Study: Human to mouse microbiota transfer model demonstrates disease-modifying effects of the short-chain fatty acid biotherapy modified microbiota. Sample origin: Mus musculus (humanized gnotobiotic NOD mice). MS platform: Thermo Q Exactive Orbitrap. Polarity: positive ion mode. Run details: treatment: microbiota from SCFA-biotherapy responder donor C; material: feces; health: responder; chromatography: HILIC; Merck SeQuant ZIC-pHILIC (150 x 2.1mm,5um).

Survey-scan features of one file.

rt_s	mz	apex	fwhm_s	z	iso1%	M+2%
826	132.0658	3.3e6	16	-	-	-
826	217.1067	1.2e6	15	-	-	-
827	284.1444	1.5e6	20	-	-	-
828	135.0556	2.3e6	31	-	-	-
828	314.1364	1.0e6	18	-	-	-
829	114.0552	9.5e5	20	-	-	-
830	187.1083	2.0e6	16	-	-	-
830	122.0239	1.9e6	26	-	-	-
830	406.1319	1.2e6	26	-	-	-
830	300.1673	1.2e6	16	-	-	-
830	433.2054	1.0e6	16	-	-	-
831	90.0551	4.3e6	5	-	-	-
832	227.1397	1.9e6	17	-	-	-
832	121.0687	1.1e6	11	-	-	-
832	351.2285	1.1e6	16	-	-	-
833	132.1022	4.5e6	16	-	-	-
833	313.1761	2.7e6	17	-	-	-
833	230.1131	2.3e6	17	-	-	-
833	232.0823	1.9e6	79	-	-	-
833	178.1079	1.8e6	14	-	-	-
833	277.1037	1.5e6	53	-	-	-
833	329.1317	1.4e6	17	-	-	-
834	316.1504	3.3e6	17	-	-	-
834	294.1062	2.7e6	16	-	-	-
834	173.0926	1.7e6	18	-	-	-
834	308.1545	1.0e6	16	-	-	-
835	148.0971	3.3e6	17	-	-	-
835	362.1384	9.9e5	11	-	-	-
836	309.1817	1.3e6	17	-	-	-
836	403.1944	1.3e6	18	-	-	-
836	352.1726	1.2e6	14	-	-	-
837	257.1250	1.3e6	16	-	-	-
838	274.1881	2.6e6	17	-	-	-
838	283.1646	1.6e6	33	-	-	-
838	162.1130	1.6e6	15	-	-	-
838	205.0690	1.6e6	18	-	-	-
838	226.0827	1.5e6	20	-	-	-
838	188.1035	1.0e6	33	-	-	-
838	312.1079	9.3e5	27	-	-	-
839	322.1766	3.9e6	16	-	-	-
839	288.1074	3.5e6	42	-	-	-
839	238.0716	3.3e6	31	-	-	-
839	250.1293	2.8e6	28	-	-	-
839	300.1921	2.5e6	21	-	-	-
839	229.0822	1.3e6	13	-	-	-
839	191.1032	1.2e6	15	-	-	-
839	312.1557	1.1e6	16	-	-	-
840	417.1988	2.5e6	28	-	-	-
840	258.1334	2.2e6	22	-	-	-
841	373.1730	3.1e6	30	-	-	-
842	86.0601	9.8e5	15	-	-	-
843	246.1090	2.0e6	22	-	-	-
843	208.6113	1.8e6	15	-	-	-
843	261.1449	1.7e6	22	-	-	-
843	327.1551	1.1e6	27	-	-	-
843	286.1493	9.3e5	12	-	-	-
844	192.0661	4.4e6	27	-	-	-
844	416.2143	1.9e6	21	-	-	-
844	218.1029	1.4e6	24	-	-	-
844	284.1605	1.2e6	19	-	-	-
844	319.1624	1.0e6	23	-	-	-
845	246.1818	2.4e6	18	-	-	-
845	178.0716	1.6e6	25	-	-	-
845	314.1234	9.6e5	13	-	-	-
846	127.1233	1.3e6	18	-	-	-
846	368.1551	1.2e6	21	-	-	-
846	382.1972	9.7e5	30	-	-	-
847	474.1739	2.5e6	17	1	24	-
847	278.0640	2.1e6	30	-	-	-
847	347.1814	1.2e6	18	-	-	-
847	245.0759	9.6e5	21	-	-	-
848	209.0928	3.5e6	14	-	-	-
848	369.1887	1.7e6	27	-	-	-
848	210.0977	1.4e6	27	-	-	-
848	341.1025	1.2e6	23	-	-	-
849	236.1135	3.8e6	23	-	-	-
849	233.0639	2.6e6	19	-	-	-
849	230.1230	1.1e6	50	-	-	-
850	276.1926	3.4e6	16	-	-	-
851	219.1345	5.0e6	17	1	9	-
851	343.1497	1.1e6	30	-	-	-
851	296.1973	1.0e6	37	-	-	-
851	387.1080	1.0e6	19	-	-	-
852	337.1609	1.1e6	16	-	-	-
852	274.1494	9.4e5	17	-	-	-
852	387.1887	9.2e5	42	-	-	-
853	313.1377	1.6e6	17	1	32	-
853	241.1186	1.2e6	19	-	-	-
853	394.2096	9.7e5	16	-	-	-
853	130.0978	3.2e6	78	-	-	-
853	331.0453	1.6e6	16	-	-	-
853	293.0984	1.6e6	14	-	-	-
853	228.1084	1.2e6	20	-	-	-
853	263.0742	9.6e5	26	-	-	-
854	263.1243	2.4e6	29	-	-	-
854	315.0808	1.6e6	15	-	-	-
854	426.1988	1.4e6	16	-	-	-
854	353.1715	1.1e6	16	-	-	-
854	389.1671	1.0e6	37	-	-	-
856	233.1137	2.5e6	25	-	-	-
